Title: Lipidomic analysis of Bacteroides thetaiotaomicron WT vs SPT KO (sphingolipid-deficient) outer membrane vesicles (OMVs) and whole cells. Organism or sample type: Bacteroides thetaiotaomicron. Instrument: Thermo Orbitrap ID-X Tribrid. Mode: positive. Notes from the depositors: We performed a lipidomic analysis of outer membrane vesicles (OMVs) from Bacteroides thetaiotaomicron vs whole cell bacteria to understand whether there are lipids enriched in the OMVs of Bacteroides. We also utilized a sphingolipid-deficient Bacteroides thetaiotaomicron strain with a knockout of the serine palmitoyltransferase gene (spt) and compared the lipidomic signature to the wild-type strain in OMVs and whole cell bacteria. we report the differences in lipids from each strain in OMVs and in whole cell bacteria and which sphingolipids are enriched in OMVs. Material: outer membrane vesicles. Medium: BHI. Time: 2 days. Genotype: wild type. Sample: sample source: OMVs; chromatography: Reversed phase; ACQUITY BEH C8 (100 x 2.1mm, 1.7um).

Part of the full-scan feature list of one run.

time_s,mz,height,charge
271,394.329,9.5e4,1
271,299.258,5.4e4,-
271,436.309,1.6e5,2
271,414.296,6.6e4,2
271,639.460,6.5e4,-
271,427.796,5.2e4,-
271,325.235,1.5e5,-
271,906.673,8.4e4,1
271,482.405,6.2e4,-
272,394.316,2.7e5,1
272,594.546,1.5e5,1
272,381.261,7.1e4,-
272,421.316,6.1e4,-
272,411.322,2.5e5,1
272,638.572,1.1e5,1
272,315.180,2.8e5,1
272,463.303,2.3e5,1
272,455.348,1.6e5,1
272,291.232,1.2e5,-
272,507.329,1.1e5,1
272,330.300,1.0e5,-
272,529.374,9.7e4,-
272,499.374,8.4e4,-
272,352.282,8.0e4,1
272,253.128,7.6e4,-
272,247.206,6.7e4,-
273,400.274,2.0e5,1
273,426.307,7.2e4,-
273,702.500,3.3e5,1
273,280.300,1.7e5,1
273,746.527,1.2e5,1
273,399.218,5.1e4,-
274,377.236,1.3e5,-
274,468.261,1.1e5,1
274,733.561,7.2e4,1
274,254.284,5.7e4,-
274,360.363,5.9e4,-
274,339.301,5.9e4,-
275,651.601,1.6e5,1
275,459.266,5.1e4,-
276,251.047,2.3e5,1
276,311.294,1.7e5,1
276,399.272,1.1e5,-
277,398.363,2.4e5,1
277,358.332,1.8e5,1
277,338.315,5.3e4,-
278,338.291,5.3e4,-
278,350.303,7.9e4,1
279,416.374,1.0e5,1
279,300.326,9.0e4,1
279,352.282,5.2e4,-
280,300.230,5.3e4,-
280,325.235,2.3e5,1
280,372.347,8.0e4,1
280,820.600,7.4e4,1
280,688.521,3.5e5,1
280,732.547,2.0e5,1
280,328.321,2.0e5,1
280,776.574,1.2e5,1
280,278.248,5.2e4,-
281,548.301,3.3e5,1
281,589.328,2.4e5,1
281,397.201,6.8e4,-
281,509.331,8.9e4,-
281,409.280,5.6e4,-
282,389.215,3.0e5,1
282,271.206,7.7e4,-
282,384.260,1.2e5,1
282,239.149,8.6e4,-
282,254.248,6.0e4,-
282,253.214,1.1e5,-
282,344.316,5.2e4,-
283,309.326,3.4e5,1
283,736.521,6.7e4,1
283,491.374,5.8e4,2
284,345.240,1.0e5,1
284,340.285,8.6e4,1
284,692.495,6.9e4,1
284,964.715,5.4e4,1
284,322.308,3.8e5,1
284,604.442,9.1e4,1
284,648.468,7.7e4,1
284,472.363,3.8e5,1
284,275.258,1.3e5,1
284,529.152,9.0e4,1
284,451.363,8.1e4,1
284,588.411,5.7e4,1
285,589.327,3.1e5,1
285,548.301,2.6e5,1
285,385.179,2.2e5,1
285,411.311,2.0e5,1
285,516.390,1.8e5,1
285,363.197,1.6e5,1
285,447.149,1.6e5,1
285,443.214,1.3e5,1
285,560.416,1.2e5,1
285,336.311,1.0e5,-
285,358.241,8.7e4,-
285,411.188,8.7e4,1
285,591.122,8.2e4,1
